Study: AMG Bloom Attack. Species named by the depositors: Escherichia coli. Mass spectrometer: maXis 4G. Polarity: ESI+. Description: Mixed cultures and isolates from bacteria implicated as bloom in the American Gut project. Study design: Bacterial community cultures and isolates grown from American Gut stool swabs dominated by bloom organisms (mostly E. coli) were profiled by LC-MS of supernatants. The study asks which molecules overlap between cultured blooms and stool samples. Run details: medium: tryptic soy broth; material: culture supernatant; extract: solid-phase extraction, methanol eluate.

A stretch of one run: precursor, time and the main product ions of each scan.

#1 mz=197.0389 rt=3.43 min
|| m/z || интенсивность ||
|| 74.895 || 2 ||
|| 91.011 || 4 ||
|| 100.030 || 6 ||
|| 108.013 || 3 ||
|| 111.027 || 6 ||
|| 111.974 || 4 ||
|| 124.055 || 17 ||
|| 125.055 || 5 ||
|| 130.011 || 4 ||
|| 133.868 || 5 ||
|| 135.055 || 4 ||
|| 136.976 || 5 ||
|| 141.014 || 2 ||
|| 152.995 || 6 ||
|| 154.004 || 15 ||
|| 154.901 || 4 ||
|| 157.017 || 3 ||
|| 169.053 || 5 ||
|| 170.021 || 4 ||
|| 183.007 || 5 ||
|| 197.040 || 100 ||

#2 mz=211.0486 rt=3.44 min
|| m/z || интенсивность ||
|| 86.056 || 17 ||
|| 87.063 || 1 ||
|| 91.010 || 1 ||
|| 98.015 || 6 ||
|| 112.026 || 2 ||
|| 123.055 || 2 ||
|| 125.930 || 1 ||
|| 127.029 || 1 ||
|| 129.988 || 2 ||
|| 131.010 || 1 ||
|| 133.015 || 1 ||
|| 137.043 || 2 ||
|| 138.062 || 4 ||
|| 143.906 || 2 ||
|| 143.923 || 2 ||
|| 148.011 || 1 ||
|| 154.003 || 3 ||
|| 162.998 || 1 ||
|| 182.040 || 1 ||
|| 183.065 || 6 ||
|| 197.027 || 2 ||
|| 211.049 || 100 ||

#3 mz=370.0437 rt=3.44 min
|| m/z || интенсивность ||
|| 86.057 || 15 ||
|| 130.006 || 4 ||
|| 159.977 || 7 ||
|| 177.980 || 58 ||
|| 178.979 || 5 ||
|| 183.067 || 8 ||
|| 186.018 || 6 ||
|| 187.955 || 5 ||
|| 205.929 || 4 ||
|| 205.963 || 47 ||
|| 206.962 || 6 ||
|| 211.039 || 3 ||
|| 229.018 || 5 ||
|| 229.053 || 56 ||
|| 230.055 || 10 ||
|| 262.968 || 4 ||
|| 271.024 || 3 ||
|| 273.012 || 100 ||
|| 274.015 || 14 ||
|| 300.948 || 5 ||
|| 300.996 || 47 ||
|| 301.991 || 8 ||

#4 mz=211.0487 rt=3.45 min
|| m/z || интенсивность ||
|| 85.027 || 1 ||
|| 86.023 || 2 ||
|| 86.058 || 16 ||
|| 98.017 || 5 ||
|| 114.042 || 5 ||
|| 115.045 || 2 ||
|| 116.873 || 3 ||
|| 138.065 || 5 ||
|| 142.948 || 2 ||
|| 143.929 || 1 ||
|| 153.003 || 1 ||
|| 154.001 || 5 ||
|| 155.070 || 1 ||
|| 166.978 || 1 ||
|| 168.022 || 1 ||
|| 168.985 || 1 ||
|| 181.058 || 1 ||
|| 183.067 || 4 ||
|| 185.086 || 2 ||
|| 188.987 || 2 ||
|| 190.006 || 2 ||
|| 211.049 || 100 ||

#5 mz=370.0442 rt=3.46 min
|| m/z || интенсивность ||
|| 86.059 || 19 ||
|| 147.015 || 10 ||
|| 177.979 || 93 ||
|| 178.982 || 11 ||
|| 183.066 || 22 ||
|| 184.075 || 12 ||
|| 191.879 || 11 ||
|| 205.964 || 39 ||
|| 206.954 || 12 ||
|| 210.956 || 9 ||
|| 211.051 || 26 ||
|| 229.051 || 72 ||
|| 241.037 || 13 ||
|| 272.984 || 10 ||
|| 273.010 || 100 ||
|| 274.012 || 13 ||
|| 300.995 || 81 ||
|| 301.996 || 13 ||
|| 302.060 || 10 ||
|| 313.999 || 9 ||
|| 318.931 || 10 ||
|| 325.882 || 11 ||

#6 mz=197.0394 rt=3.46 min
|| m/z || интенсивность ||
|| 97.057 || 2 ||
|| 98.013 || 6 ||
|| 100.029 || 2 ||
|| 121.025 || 2 ||
|| 124.056 || 13 ||
|| 127.978 || 2 ||
|| 129.011 || 3 ||
|| 147.024 || 2 ||
|| 149.030 || 2 ||
|| 151.968 || 2 ||
|| 154.005 || 12 ||
|| 154.054 || 2 ||
|| 166.069 || 1 ||
|| 169.056 || 7 ||
|| 173.003 || 3 ||
|| 180.001 || 2 ||
|| 180.976 || 2 ||
|| 185.975 || 2 ||
|| 197.038 || 100 ||

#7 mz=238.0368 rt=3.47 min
|| m/z || интенсивность ||
|| 89.004 || 3 ||
|| 109.016 || 7 ||
|| 119.033 || 3 ||
|| 120.026 || 4 ||
|| 121.030 || 3 ||
|| 123.011 || 2 ||
|| 136.049 || 14 ||
|| 137.021 || 3 ||
|| 137.051 || 4 ||
|| 148.008 || 5 ||
|| 153.042 || 3 ||
|| 162.018 || 4 ||
|| 165.954 || 3 ||
|| 178.043 || 100 ||
|| 179.020 || 2 ||
|| 179.045 || 11 ||
|| 179.891 || 3 ||
|| 201.985 || 3 ||
|| 209.012 || 4 ||
|| 211.999 || 2 ||
|| 218.934 || 3 ||
|| 238.036 || 94 ||

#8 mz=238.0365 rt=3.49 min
|| m/z || интенсивность ||
|| 92.017 || 3 ||
|| 109.023 || 5 ||
|| 110.020 || 4 ||
|| 120.020 || 3 ||
|| 121.035 || 4 ||
|| 135.047 || 5 ||
|| 136.049 || 15 ||
|| 149.012 || 7 ||
|| 154.007 || 3 ||
|| 177.971 || 3 ||
|| 178.043 || 79 ||
|| 179.049 || 9 ||
|| 183.965 || 3 ||
|| 187.978 || 4 ||
|| 197.039 || 6 ||
|| 197.976 || 3 ||
|| 204.999 || 5 ||
|| 208.966 || 4 ||
|| 213.915 || 4 ||
|| 216.834 || 3 ||
|| 229.009 || 3 ||
|| 238.037 || 100 ||

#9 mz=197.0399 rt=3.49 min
|| m/z || интенсивность ||
|| 91.012 || 5 ||
|| 98.018 || 12 ||
|| 100.028 || 7 ||
|| 124.054 || 5 ||
|| 125.063 || 6 ||
|| 141.055 || 4 ||
|| 141.075 || 10 ||
|| 148.922 || 6 ||
|| 149.042 || 4 ||
|| 153.066 || 4 ||
|| 154.002 || 9 ||
|| 155.043 || 6 ||
|| 162.990 || 4 ||
|| 166.968 || 5 ||
|| 169.058 || 13 ||
|| 172.895 || 4 ||
|| 178.014 || 4 ||
|| 179.986 || 4 ||
|| 182.000 || 5 ||
|| 183.054 || 4 ||
|| 190.879 || 4 ||
|| 197.040 || 100 ||

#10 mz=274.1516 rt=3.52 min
|| m/z || интенсивность ||
|| 83.007 || 4 ||
|| 88.035 || 5 ||
|| 102.006 || 4 ||
|| 104.006 || 3 ||
|| 105.018 || 3 ||
|| 120.003 || 6 ||
|| 120.022 || 3 ||
|| 131.047 || 3 ||
|| 132.974 || 6 ||
|| 149.994 || 8 ||
|| 160.923 || 3 ||
|| 172.000 || 3 ||
|| 192.920 || 3 ||
|| 200.024 || 3 ||
|| 205.051 || 6 ||
|| 228.035 || 11 ||
|| 228.067 || 4 ||
|| 240.931 || 5 ||
|| 256.138 || 4 ||
|| 257.048 || 3 ||
|| 263.028 || 5 ||
|| 274.151 || 100 ||

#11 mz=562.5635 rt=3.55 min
|| m/z || интенсивность ||
|| 84.006 || 25 ||
|| 86.056 || 30 ||
|| 118.034 || 71 ||
|| 120.026 || 71 ||
|| 167.044 || 31 ||
|| 171.074 || 42 ||
|| 199.020 || 43 ||
|| 208.024 || 24 ||
|| 217.035 || 77 ||
|| 227.002 || 57 ||
|| 229.051 || 47 ||
|| 245.021 || 60 ||
|| 292.036 || 29 ||
|| 295.030 || 71 ||
|| 296.032 || 25 ||
|| 326.000 || 24 ||
|| 341.048 || 25 ||
|| 342.027 || 25 ||
|| 344.030 || 100 ||
|| 345.027 || 29 ||
|| 455.053 || 28 ||
|| 486.053 || 33 ||

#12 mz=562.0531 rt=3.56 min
|| m/z || интенсивность ||
|| 84.006 || 42 ||
|| 118.033 || 53 ||
|| 120.025 || 66 ||
|| 171.070 || 45 ||
|| 195.025 || 47 ||
|| 199.016 || 86 ||
|| 217.036 || 69 ||
|| 226.999 || 80 ||
|| 229.050 || 78 ||
|| 245.015 || 43 ||
|| 295.037 || 78 ||
|| 296.037 || 43 ||
|| 314.046 || 31 ||
|| 326.031 || 45 ||
|| 344.024 || 100 ||
|| 345.031 || 52 ||
|| 360.031 || 39 ||
|| 405.017 || 34 ||
|| 456.063 || 31 ||
|| 486.058 || 75 ||
|| 500.017 || 36 ||
|| 541.057 || 32 ||

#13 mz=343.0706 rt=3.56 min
|| m/z || интенсивность ||
|| 84.002 || 8 ||
|| 86.034 || 13 ||
|| 86.059 || 100 ||
|| 110.021 || 9 ||
|| 118.033 || 48 ||
|| 132.042 || 14 ||
|| 142.040 || 12 ||
|| 156.018 || 9 ||
|| 183.006 || 11 ||
|| 184.052 || 12 ||
|| 184.102 || 8 ||
|| 190.870 || 10 ||
|| 198.062 || 50 ||
|| 199.067 || 15 ||
|| 211.050 || 8 ||
|| 212.051 || 12 ||
|| 230.050 || 13 ||
|| 239.976 || 9 ||
|| 240.124 || 10 ||
|| 296.099 || 12 ||
|| 317.045 || 10 ||
|| 334.087 || 9 ||

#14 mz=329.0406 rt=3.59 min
|| m/z || интенсивность ||
|| 86.056 || 2 ||
|| 93.986 || 7 ||
|| 116.019 || 6 ||
|| 147.011 || 2 ||
|| 147.039 || 2 ||
|| 147.979 || 3 ||
|| 148.010 || 77 ||
|| 149.011 || 6 ||
|| 185.081 || 2 ||
|| 207.951 || 2 ||
|| 208.003 || 83 ||
|| 209.005 || 5 ||
|| 229.047 || 2 ||
|| 244.021 || 4 ||
|| 304.889 || 2 ||
|| 311.075 || 2 ||
|| 327.004 || 2 ||
|| 329.040 || 100 ||

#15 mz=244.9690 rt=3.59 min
|| m/z || интенсивность ||
|| 86.062 || 15 ||
|| 98.021 || 10 ||
|| 109.012 || 7 ||
|| 114.015 || 7 ||
|| 115.953 || 8 ||
|| 118.038 || 12 ||
|| 120.029 || 43 ||
|| 121.029 || 6 ||
|| 124.030 || 7 ||
|| 133.046 || 8 ||
|| 134.937 || 7 ||
|| 153.001 || 11 ||
|| 154.006 || 12 ||
|| 172.041 || 6 ||
|| 179.930 || 7 ||
|| 181.896 || 8 ||
|| 185.069 || 8 ||
|| 196.907 || 8 ||
|| 197.992 || 9 ||
|| 226.015 || 8 ||
|| 229.937 || 7 ||
|| 244.969 || 100 ||

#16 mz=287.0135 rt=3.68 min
|| m/z || интенсивность ||
|| 86.057 || 37 ||
|| 110.023 || 51 ||
|| 116.021 || 30 ||
|| 120.030 || 12 ||
|| 128.009 || 10 ||
|| 130.010 || 14 ||
|| 142.029 || 14 ||
|| 152.018 || 16 ||
|| 165.072 || 11 ||
|| 184.873 || 14 ||
|| 185.036 || 12 ||
|| 187.000 || 19 ||
|| 213.046 || 11 ||
|| 218.777 || 14 ||
|| 223.053 || 19 ||
|| 229.031 || 19 ||
|| 232.889 || 12 ||
|| 244.981 || 44 ||
|| 264.970 || 14 ||
|| 267.100 || 11 ||
|| 285.015 || 10 ||
|| 287.012 || 100 ||

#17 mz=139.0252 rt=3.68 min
|| m/z || интенсивность ||
|| 82.027 || 4 ||
|| 99.905 || 7 ||
|| 99.947 || 6 ||
|| 100.985 || 8 ||
|| 109.028 || 3 ||
|| 110.034 || 5 ||
|| 121.020 || 19 ||
|| 122.024 || 5 ||
|| 123.978 || 6 ||
|| 139.025 || 100 ||

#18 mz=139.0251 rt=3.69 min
|| m/z || интенсивность ||
|| 79.019 || 9 ||
|| 82.030 || 7 ||
|| 90.907 || 8 ||
|| 105.977 || 8 ||
|| 112.023 || 9 ||
|| 113.916 || 6 ||
|| 119.990 || 12 ||
|| 121.022 || 49 ||
|| 121.044 || 8 ||
|| 139.026 || 100 ||

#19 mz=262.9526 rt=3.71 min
|| m/z || интенсивность ||
|| 98.016 || 9 ||
|| 99.020 || 8 ||
|| 105.024 || 11 ||
|| 117.019 || 8 ||
|| 118.997 || 14 ||
|| 120.029 || 24 ||
|| 123.028 || 9 ||
|| 136.018 || 27 ||
|| 138.006 || 13 ||
|| 139.022 || 18 ||
|| 143.940 || 8 ||
|| 157.067 || 15 ||
|| 166.008 || 9 ||
|| 202.941 || 11 ||
|| 218.903 || 9 ||
|| 219.997 || 13 ||
|| 227.836 || 11 ||
|| 233.956 || 11 ||
|| 234.048 || 11 ||
|| 261.007 || 9 ||
|| 261.025 || 11 ||
|| 262.955 || 100 ||

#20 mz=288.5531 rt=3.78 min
|| m/z || интенсивность ||
|| 83.027 || 10 ||
|| 86.056 || 19 ||
|| 95.018 || 12 ||
|| 110.025 || 100 ||
|| 112.037 || 10 ||
|| 116.021 || 38 ||
|| 117.943 || 12 ||
|| 120.028 || 11 ||
|| 129.009 || 25 ||
|| 138.003 || 11 ||
|| 148.019 || 13 ||
|| 154.998 || 12 ||
|| 161.935 || 11 ||
|| 181.023 || 11 ||
|| 187.030 || 12 ||
|| 197.041 || 13 ||
|| 200.023 || 13 ||
|| 223.059 || 27 ||
|| 242.014 || 20 ||
|| 242.045 || 45 ||
|| 245.993 || 11 ||
|| 251.043 || 59 ||

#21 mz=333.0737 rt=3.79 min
|| m/z || интенсивность ||
|| 86.056 || 22 ||
|| 98.942 || 11 ||
|| 118.014 || 16 ||
|| 120.026 || 16 ||
|| 130.012 || 7 ||
|| 132.022 || 8 ||
|| 143.012 || 8 ||
|| 144.018 || 12 ||
|| 145.997 || 10 ||
|| 159.020 || 26 ||
|| 160.028 || 21 ||
|| 174.054 || 42 ||
|| 176.914 || 19 ||
|| 187.989 || 38 ||
|| 188.987 || 16 ||
|| 205.004 || 18 ||
|| 220.038 || 100 ||
|| 221.042 || 19 ||
|| 225.071 || 7 ||
|| 288.025 || 7 ||
|| 288.762 || 7 ||
|| 330.983 || 10 ||

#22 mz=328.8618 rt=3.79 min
|| m/z || интенсивность ||
|| 86.060 || 7 ||
|| 98.941 || 100 ||
|| 116.943 || 14 ||
|| 136.059 || 5 ||
|| 144.019 || 5 ||
|| 159.022 || 9 ||
|| 164.038 || 8 ||
|| 165.992 || 5 ||
|| 167.926 || 5 ||
|| 174.918 || 32 ||
|| 176.914 || 11 ||
|| 187.988 || 18 ||
|| 205.012 || 10 ||
|| 213.062 || 10 ||
|| 229.055 || 5 ||
|| 244.024 || 9 ||
|| 245.023 || 6 ||
|| 250.894 || 6 ||
|| 281.050 || 6 ||
|| 283.071 || 6 ||
|| 285.070 || 9 ||
|| 327.026 || 8 ||

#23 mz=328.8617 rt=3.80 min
|| m/z || интенсивность ||
|| 83.045 || 5 ||
|| 84.008 || 5 ||
|| 98.941 || 100 ||
|| 116.015 || 6 ||
|| 116.945 || 13 ||
|| 122.001 || 10 ||
|| 125.066 || 5 ||
|| 164.037 || 16 ||
|| 174.914 || 14 ||
|| 176.916 || 12 ||
|| 187.991 || 8 ||
|| 192.921 || 9 ||
|| 197.041 || 9 ||
|| 198.033 || 6 ||
|| 206.946 || 5 ||
|| 217.066 || 6 ||
|| 244.027 || 8 ||
|| 250.898 || 11 ||
|| 281.041 || 19 ||
|| 297.951 || 7 ||
|| 310.065 || 6 ||
|| 327.025 || 8 ||

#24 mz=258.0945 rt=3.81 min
|| m/z || интенсивность ||
|| 86.059 || 68 ||
|| 87.060 || 2 ||
|| 95.040 || 2 ||
|| 113.087 || 3 ||
|| 118.870 || 2 ||
|| 120.024 || 2 ||
|| 126.021 || 3 ||
|| 127.058 || 17 ||
|| 132.044 || 100 ||
|| 133.032 || 3 ||
|| 133.047 || 5 ||
|| 155.002 || 3 ||
|| 186.955 || 3 ||
|| 187.037 || 3 ||
|| 197.062 || 3 ||
|| 200.905 || 3 ||
|| 212.109 || 6 ||
|| 213.112 || 3 ||
|| 216.885 || 2 ||
|| 239.997 || 3 ||
|| 240.092 || 3 ||
|| 258.094 || 6 ||

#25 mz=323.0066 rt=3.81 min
|| m/z || интенсивность ||
|| 81.985 || 8 ||
|| 132.022 || 7 ||
|| 136.028 || 7 ||
|| 147.010 || 7 ||
|| 153.951 || 12 ||
|| 154.882 || 9 ||
|| 168.994 || 10 ||
|| 172.869 || 7 ||
|| 183.922 || 8 ||
|| 185.911 || 7 ||
|| 220.926 || 9 ||
|| 225.003 || 7 ||
|| 236.911 || 7 ||
|| 248.001 || 7 ||
|| 266.293 || 8 ||
|| 280.068 || 16 ||
|| 288.886 || 11 ||
|| 298.880 || 8 ||
|| 298.963 || 7 ||
|| 299.046 || 8 ||
|| 321.078 || 14 ||
|| 323.006 || 100 ||

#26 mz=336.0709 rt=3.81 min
|| m/z || интенсивность ||
|| 81.032 || 6 ||
|| 85.065 || 5 ||
|| 95.046 || 8 ||
|| 118.996 || 11 ||
|| 122.986 || 12 ||
|| 130.013 || 5 ||
|| 136.017 || 79 ||
|| 137.016 || 6 ||
|| 146.978 || 14 ||
|| 155.073 || 10 ||
|| 164.985 || 45 ||
|| 182.002 || 100 ||
|| 183.007 || 10 ||
|| 218.014 || 6 ||
|| 233.034 || 5 ||
|| 253.026 || 5 ||
|| 261.012 || 7 ||
|| 262.052 || 6 ||
|| 273.045 || 5 ||
|| 330.977 || 5 ||
|| 332.052 || 5 ||
|| 334.006 || 5 ||

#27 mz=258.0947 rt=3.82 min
|| m/z || интенсивность ||
|| 86.059 || 71 ||
|| 87.062 || 6 ||
|| 127.056 || 17 ||
|| 132.045 || 100 ||
|| 133.018 || 2 ||
|| 133.046 || 3 ||
|| 212.106 || 3 ||
|| 258.097 || 6 ||

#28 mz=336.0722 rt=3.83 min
|| m/z || интенсивность ||
|| 91.014 || 4 ||
|| 95.044 || 7 ||
|| 118.995 || 13 ||
|| 122.993 || 10 ||
|| 129.016 || 3 ||
|| 136.017 || 100 ||
|| 137.020 || 9 ||
|| 143.056 || 6 ||
|| 146.978 || 3 ||
|| 148.957 || 3 ||
|| 149.040 || 2 ||
|| 155.073 || 8 ||
|| 164.983 || 35 ||
|| 182.002 || 95 ||
|| 183.006 || 5 ||
|| 231.956 || 2 ||
|| 244.045 || 3 ||
|| 257.992 || 2 ||
|| 290.080 || 4 ||
|| 290.100 || 3 ||
|| 291.101 || 3 ||
|| 332.040 || 2 ||

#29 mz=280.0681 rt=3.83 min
|| m/z || интенсивность ||
|| 84.923 || 11 ||
|| 95.038 || 9 ||
|| 98.020 || 10 ||
|| 116.022 || 9 ||
|| 129.048 || 12 ||
|| 139.996 || 9 ||
|| 152.028 || 11 ||
|| 153.969 || 11 ||
|| 154.018 || 21 ||
|| 154.073 || 9 ||
|| 165.989 || 14 ||
|| 166.798 || 11 ||
|| 185.008 || 10 ||
|| 205.998 || 9 ||
|| 207.856 || 12 ||
|| 217.906 || 7 ||
|| 232.890 || 8 ||
|| 237.086 || 11 ||
|| 237.932 || 11 ||
|| 240.161 || 13 ||
|| 262.015 || 12 ||
|| 280.065 || 100 ||

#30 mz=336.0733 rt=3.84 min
|| m/z || интенсивность ||
|| 81.035 || 13 ||
|| 85.007 || 4 ||
|| 85.064 || 4 ||
|| 91.015 || 8 ||
|| 96.046 || 4 ||
|| 107.124 || 6 ||
|| 118.997 || 7 ||
|| 122.988 || 7 ||
|| 136.017 || 100 ||
|| 137.016 || 9 ||
|| 155.076 || 4 ||
|| 164.983 || 38 ||
|| 165.987 || 5 ||
|| 182.002 || 97 ||
|| 183.061 || 4 ||
|| 201.040 || 7 ||
|| 202.215 || 5 ||
|| 221.044 || 4 ||
|| 240.981 || 4 ||
|| 282.013 || 5 ||
|| 283.277 || 5 ||
|| 290.083 || 8 ||
